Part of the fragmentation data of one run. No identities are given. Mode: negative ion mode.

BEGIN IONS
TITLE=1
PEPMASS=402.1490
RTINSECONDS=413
342.041 5
301.143 5
298.139 5
239.067 5
225.099 87
214.976 5
207.069 5
206.071 100
206.047 5
182.042 5
181.108 5
163.110 5
163.096 10
163.087 5
162.078 25
158.925 5
154.067 34
154.057 25
134.044 5
127.048 5
110.074 20
96.969 10
88.036 5
78.958 15
END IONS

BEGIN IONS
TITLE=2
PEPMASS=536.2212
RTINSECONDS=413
536.215 100
519.189 8
493.186 8
492.191 89
474.184 8
448.170 31
435.183 8
416.198 8
416.172 21
391.156 8
373.146 8
372.143 40
328.119 66
316.118 8
315.137 8
315.120 8
311.097 8
272.087 8
245.077 8
228.058 21
225.099 23
211.035 17
175.074 8
154.062 8
134.040 4
110.073 4
61.997 4
61.990 17
END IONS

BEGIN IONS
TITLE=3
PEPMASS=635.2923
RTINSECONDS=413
635.285 100
617.271 14
606.282 7
605.265 7
591.243 14
537.221 7
536.228 7
536.212 21
500.015 14
492.181 14
416.172 14
373.062 14
372.148 14
372.132 7
330.051 7
328.137 7
328.127 21
306.032 7
255.058 7
211.031 7
END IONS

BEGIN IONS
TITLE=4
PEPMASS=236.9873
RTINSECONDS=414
174.961 20
138.987 40
120.974 80
87.012 20
42.999 100
42.006 20
42.000 20
END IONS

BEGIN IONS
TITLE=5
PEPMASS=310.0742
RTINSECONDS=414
225.095 43
207.089 9
181.118 17
171.001 17
164.081 9
163.092 17
155.066 34
154.064 100
137.039 9
133.011 9
115.006 17
110.070 43
109.046 9
93.043 9
88.038 17
78.957 17
67.028 9
61.988 9
END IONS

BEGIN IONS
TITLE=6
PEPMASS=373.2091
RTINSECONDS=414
338.167 100
310.059 20
294.180 20
294.161 20
276.163 20
250.187 40
240.168 20
225.099 40
210.068 20
182.044 40
181.093 20
173.020 20
168.022 20
166.085 40
155.061 20
154.071 20
154.057 40
153.102 20
153.095 20
145.094 60
128.025 20
115.005 20
110.073 20
78.961 40
END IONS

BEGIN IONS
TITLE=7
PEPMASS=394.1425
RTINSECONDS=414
338.175 31
258.173 16
239.061 46
229.054 16
225.101 100
173.046 31
173.033 16
154.060 31
145.101 16
143.041 62
134.045 16
119.030 16
111.057 16
111.006 31
110.074 31
109.037 16
100.037 16
89.022 16
59.012 46
END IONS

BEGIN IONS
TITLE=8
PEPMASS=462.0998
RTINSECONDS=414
394.150 11
377.030 11
342.140 11
310.020 11
300.054 100
241.007 11
225.101 22
210.994 11
193.067 11
176.044 11
143.043 11
134.049 33
118.048 11
96.965 22
78.963 22
78.956 22
END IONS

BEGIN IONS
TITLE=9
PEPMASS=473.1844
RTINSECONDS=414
443.272 37
443.207 12
443.186 12
430.147 37
429.250 25
429.215 12
412.148 12
405.166 25
405.138 12
399.277 12
399.207 12
386.162 25
376.043 12
375.041 37
373.046 12
301.118 25
301.104 12
300.034 12
293.078 12
230.985 12
225.093 100
199.012 25
154.072 25
154.058 37
143.045 12
128.036 12
END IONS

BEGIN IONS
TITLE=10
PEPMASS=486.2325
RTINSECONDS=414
486.230 100
473.270 40
469.219 20
468.215 20
456.228 20
404.152 20
375.054 20
329.143 20
323.971 20
323.021 20
299.125 20
281.114 20
280.997 20
270.160 20
270.148 20
269.122 20
237.142 20
231.128 20
225.097 80
207.077 20
199.018 20
185.054 20
154.065 20
145.058 20
128.035 20
END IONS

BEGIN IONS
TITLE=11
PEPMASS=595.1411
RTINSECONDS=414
595.134 100
486.211 20
460.090 20
460.072 20
346.055 20
225.099 20
154.060 20
134.049 60
END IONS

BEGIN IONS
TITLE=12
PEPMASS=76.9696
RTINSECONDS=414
76.973 50
59.971 100
59.962 25
END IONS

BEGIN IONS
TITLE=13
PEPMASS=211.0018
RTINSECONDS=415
167.997 67
150.971 100
150.961 33
110.070 33
80.967 100
78.958 33
71.014 33
59.016 33
END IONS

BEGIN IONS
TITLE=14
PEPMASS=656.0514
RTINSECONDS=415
656.058 100
638.097 12
634.075 36
634.050 24
419.012 12
375.033 24
328.048 12
328.025 12
327.018 12
326.995 61
305.018 24
182.038 12
134.045 36
END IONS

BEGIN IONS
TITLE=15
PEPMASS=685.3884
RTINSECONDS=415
685.387 100
683.215 1
667.401 1
667.364 3
667.339 3
656.375 3
656.317 1
656.058 3
656.018 1
655.378 16
637.374 1
596.349 3
566.317 1
537.287 1
397.210 1
385.210 1
383.216 3
375.033 1
375.016 1
367.191 1
171.008 1
END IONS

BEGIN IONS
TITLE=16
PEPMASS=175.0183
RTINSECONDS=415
89.048 100
59.018 100
59.012 100
END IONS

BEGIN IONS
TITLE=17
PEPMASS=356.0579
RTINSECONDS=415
179.025 6
178.034 7
177.030 96
175.019 20
144.050 13
143.048 100
99.055 23
74.026 8
END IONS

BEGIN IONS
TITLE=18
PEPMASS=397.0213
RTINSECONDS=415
375.044 11
301.140 11
271.103 11
230.979 11
230.968 11
221.064 33
219.040 11
214.980 11
200.025 11
199.015 77
196.998 100
196.066 22
182.046 11
177.021 11
171.039 33
155.019 11
154.013 33
153.014 11
143.078 11
143.047 33
127.049 44
110.027 11
98.024 11
74.026 22
59.015 11
END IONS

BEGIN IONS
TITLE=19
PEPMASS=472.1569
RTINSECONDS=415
429.157 17
429.145 34
428.237 17
428.214 51
411.134 34
404.175 51
404.149 85
387.126 17
386.173 17
386.146 34
385.174 17
385.152 17
375.044 68
343.134 17
312.183 17
300.110 100
277.089 17
275.118 17
242.147 17
233.087 34
230.987 17
225.091 17
199.019 34
196.994 17
148.039 17
145.058 17
128.033 34
115.049 17
END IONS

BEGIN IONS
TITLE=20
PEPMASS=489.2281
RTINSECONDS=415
459.247 19
459.205 19
445.197 100
429.157 19
428.200 10
427.203 10
427.183 10
415.218 19
415.192 72
415.167 10
405.147 10
404.160 29
370.175 10
368.145 10
343.204 10
343.126 10
300.105 10
275.109 10
269.092 10
268.120 10
233.096 10
214.048 10
199.084 19
185.061 19
173.056 10
171.072 10
128.032 10
119.034 10
END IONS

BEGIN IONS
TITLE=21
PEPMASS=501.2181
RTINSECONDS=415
501.219 100
489.240 5
489.219 10
445.197 5
415.192 10
372.178 5
343.163 5
280.128 5
172.063 5
145.028 5
119.031 10
114.053 5
101.028 5
100.036 15
89.029 10
END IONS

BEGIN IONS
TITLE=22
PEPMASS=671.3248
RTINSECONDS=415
671.323 100
611.097 2
501.223 6
451.224 2
450.246 10
406.251 10
398.895 2
324.085 2
321.117 2
273.129 2
272.057 2
252.162 2
220.076 2
172.009 2
171.012 4
160.061 2
154.067 2
119.033 6
101.022 2
100.040 4
END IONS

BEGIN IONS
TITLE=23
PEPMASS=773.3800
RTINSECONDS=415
773.373 100
743.370 7
671.327 18
668.341 3
450.240 3
406.254 5
376.040 7
375.036 52
230.990 3
END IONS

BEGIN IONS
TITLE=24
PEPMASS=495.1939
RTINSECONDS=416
495.201 75
465.171 50
408.153 50
376.037 50
375.044 75
293.073 25
274.100 50
271.098 25
244.097 50
230.076 25
214.976 25
214.085 25
199.024 50
199.013 25
196.078 75
179.038 25
175.008 25
171.037 100
154.060 25
154.010 75
133.042 25
127.045 25
126.017 25
119.034 25
114.058 25
113.032 25
96.010 25
74.022 50
END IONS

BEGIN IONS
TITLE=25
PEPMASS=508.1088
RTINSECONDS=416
508.107 100
451.188 11
375.027 11
346.050 34
346.021 11
308.115 11
274.094 11
241.009 11
214.079 11
146.043 11
119.028 11
96.968 34
78.957 11
END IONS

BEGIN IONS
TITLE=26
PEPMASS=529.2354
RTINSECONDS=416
508.110 60
485.261 20
485.220 40
414.211 20
414.199 40
414.188 100
413.210 40
413.190 20
395.208 20
383.210 40
383.188 20
375.041 20
171.006 20
146.045 40
115.005 20
END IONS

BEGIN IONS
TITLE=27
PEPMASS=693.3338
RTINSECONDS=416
675.304 50
648.257 100
610.271 50
610.052 50
542.926 50
538.965 50
517.043 100
498.031 50
376.040 100
375.052 50
END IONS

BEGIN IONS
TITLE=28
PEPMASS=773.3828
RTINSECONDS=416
755.347 13
743.373 19
743.358 25
694.314 13
693.356 6
693.330 60
648.260 6
597.066 6
376.046 6
376.032 13
375.038 100
373.869 6
199.013 13
154.062 6
END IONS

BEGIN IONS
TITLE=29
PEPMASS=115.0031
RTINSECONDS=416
97.933 100
END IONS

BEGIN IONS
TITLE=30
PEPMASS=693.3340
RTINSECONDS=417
691.138 25
663.319 25
649.316 25
649.288 50
649.255 25
648.250 100
633.056 25
632.162 25
539.226 25
376.035 50
375.030 25
358.160 25
328.125 25
END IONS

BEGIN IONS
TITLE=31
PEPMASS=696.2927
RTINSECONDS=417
694.315 4
693.326 30
648.243 4
476.218 6
476.197 4
475.195 100
254.114 8
114.022 8
100.044 4
END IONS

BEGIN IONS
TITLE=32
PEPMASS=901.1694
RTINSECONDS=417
901.170 100
883.132 2
842.089 2
842.019 2
842.003 2
841.070 2
841.029 2
840.939 2
840.894 2
803.917 2
781.985 2
781.082 2
766.114 2
697.298 3
696.356 2
696.297 6
696.267 5
693.323 2
657.095 2
634.075 2
572.103 3
476.194 2
475.204 6
375.041 3
307.107 2
154.060 3
END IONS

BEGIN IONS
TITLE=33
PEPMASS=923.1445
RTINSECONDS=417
923.153 100
902.179 3
902.149 3
901.466 3
901.154 12
901.111 3
901.095 6
888.996 3
864.032 3
863.937 3
863.054 6
862.922 3
845.905 3
768.001 3
679.071 6
572.127 12
572.100 6
375.033 3
331.109 3
307.100 3
154.057 3
END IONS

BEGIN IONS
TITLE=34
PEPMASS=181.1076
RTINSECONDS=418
59.013 100
END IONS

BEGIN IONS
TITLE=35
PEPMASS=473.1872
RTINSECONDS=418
443.231 8
429.264 24
429.247 16
301.194 8
293.073 8
226.100 16
225.099 40
176.044 8
154.065 100
144.084 16
143.053 16
137.029 8
136.049 16
109.042 8
93.044 8
END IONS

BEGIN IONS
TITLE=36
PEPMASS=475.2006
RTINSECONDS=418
475.204 100
430.231 33
429.241 67
415.135 33
377.041 67
375.071 33
307.112 67
300.029 33
254.118 33
254.110 33
254.096 33
225.101 67
225.082 33
210.125 67
210.113 33
167.084 67
119.036 33
101.019 33
100.043 100
59.013 33
END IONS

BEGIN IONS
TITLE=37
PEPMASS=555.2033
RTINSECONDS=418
555.207 7
307.107 7
225.097 100
181.109 7
154.058 11
END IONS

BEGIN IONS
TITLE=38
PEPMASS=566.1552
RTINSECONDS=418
556.294 20
536.219 20
532.156 20
484.159 20
375.038 40
329.085 20
307.105 20
225.099 100
154.053 20
61.985 80
END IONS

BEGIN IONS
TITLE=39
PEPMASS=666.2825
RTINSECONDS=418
566.177 50
400.173 100
384.987 50
375.054 50
375.027 50
307.117 50
269.016 50
61.989 50
END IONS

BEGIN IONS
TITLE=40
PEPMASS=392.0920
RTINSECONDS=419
307.115 38
294.029 13
217.058 13
171.069 13
171.039 26
160.056 26
154.058 13
143.047 26
142.053 26
128.052 13
119.034 51
113.032 13
101.028 38
100.037 51
89.025 38
86.024 38
83.009 13
74.022 51
61.990 100
59.011 64
END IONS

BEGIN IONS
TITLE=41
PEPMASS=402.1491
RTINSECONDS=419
372.205 8
372.189 16
358.200 8
307.115 16
300.056 8
300.037 8
247.074 8
226.076 8
225.099 100
206.069 16
202.945 8
163.098 8
154.060 88
137.032 8
127.049 8
119.028 8
110.074 23
101.019 8
96.974 16
78.962 16
61.989 8
END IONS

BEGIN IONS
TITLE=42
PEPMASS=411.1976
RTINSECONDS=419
381.186 100
372.219 20
337.194 20
295.191 40
282.152 20
265.096 20
260.152 20
247.072 20
238.154 20
235.063 20
228.067 20
225.095 40
223.009 20
221.141 40
193.069 80
187.106 20
176.044 60
167.035 20
163.096 20
162.981 20
154.062 40
145.099 80
138.056 20
134.031 20
132.053 60
128.067 20
78.961 20
67.031 20
END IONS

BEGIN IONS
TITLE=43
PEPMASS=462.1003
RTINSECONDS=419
307.112 19
301.045 19
300.047 100
242.079 39
242.062 10
241.016 29
228.096 10
225.101 10
225.038 10
198.082 10
193.075 10
193.063 19
176.041 10
154.064 29
150.982 10
146.054 10
145.062 39
133.014 10
132.037 19
132.024 10
127.049 10
119.030 10
113.041 29
113.026 10
100.039 19
96.967 10
86.027 10
78.959 39
END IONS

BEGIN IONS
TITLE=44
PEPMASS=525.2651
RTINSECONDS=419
525.268 100
507.233 6
495.245 23
451.269 6
451.242 6
409.244 11
329.103 11
307.112 11
300.037 6
224.137 6
211.106 11
195.052 17
154.058 17
114.055 6
END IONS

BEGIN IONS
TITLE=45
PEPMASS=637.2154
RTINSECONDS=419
577.099 17
525.248 25
495.254 17
479.078 8
477.047 8
307.112 100
160.059 8
154.060 8
133.016 8
119.036 17
86.022 17
END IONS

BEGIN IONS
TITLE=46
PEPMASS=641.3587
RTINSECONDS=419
641.356 100
637.150 5
611.361 5
611.295 5
525.255 10
383.238 5
375.033 5
307.115 10
95.978 10
END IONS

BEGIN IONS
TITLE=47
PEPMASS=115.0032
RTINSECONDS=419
97.931 100
END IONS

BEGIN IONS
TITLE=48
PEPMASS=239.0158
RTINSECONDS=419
223.021 26
207.047 13
177.034 13
161.048 13
154.067 39
148.962 26
137.029 13
136.052 13
110.071 26
78.957 100
74.989 13
72.990 26
71.014 71
62.970 26
62.962 13
61.985 39
59.015 26
42.997 13
END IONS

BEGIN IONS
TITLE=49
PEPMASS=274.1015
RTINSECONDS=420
188.098 33
181.056 33
173.011 67
172.998 33
170.916 33
154.058 100
124.036 33
101.070 33
98.034 33
80.965 67
78.954 33
74.021 33
END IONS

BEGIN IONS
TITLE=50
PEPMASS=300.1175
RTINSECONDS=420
221.074 33
200.094 33
182.091 67
144.077 33
130.049 33
128.035 33
113.033 33
96.962 33
78.958 100
END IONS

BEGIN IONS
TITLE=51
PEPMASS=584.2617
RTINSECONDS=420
584.260 100
563.045 12
563.028 49
563.002 12
554.992 12
554.244 12
494.963 24
466.964 12
424.990 12
424.958 24
406.982 12
406.945 12
384.989 12
343.116 24
323.031 12
272.953 12
END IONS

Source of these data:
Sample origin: Homo sapiens
Acquired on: ABI Sciex 6600 TripleTOF
Sample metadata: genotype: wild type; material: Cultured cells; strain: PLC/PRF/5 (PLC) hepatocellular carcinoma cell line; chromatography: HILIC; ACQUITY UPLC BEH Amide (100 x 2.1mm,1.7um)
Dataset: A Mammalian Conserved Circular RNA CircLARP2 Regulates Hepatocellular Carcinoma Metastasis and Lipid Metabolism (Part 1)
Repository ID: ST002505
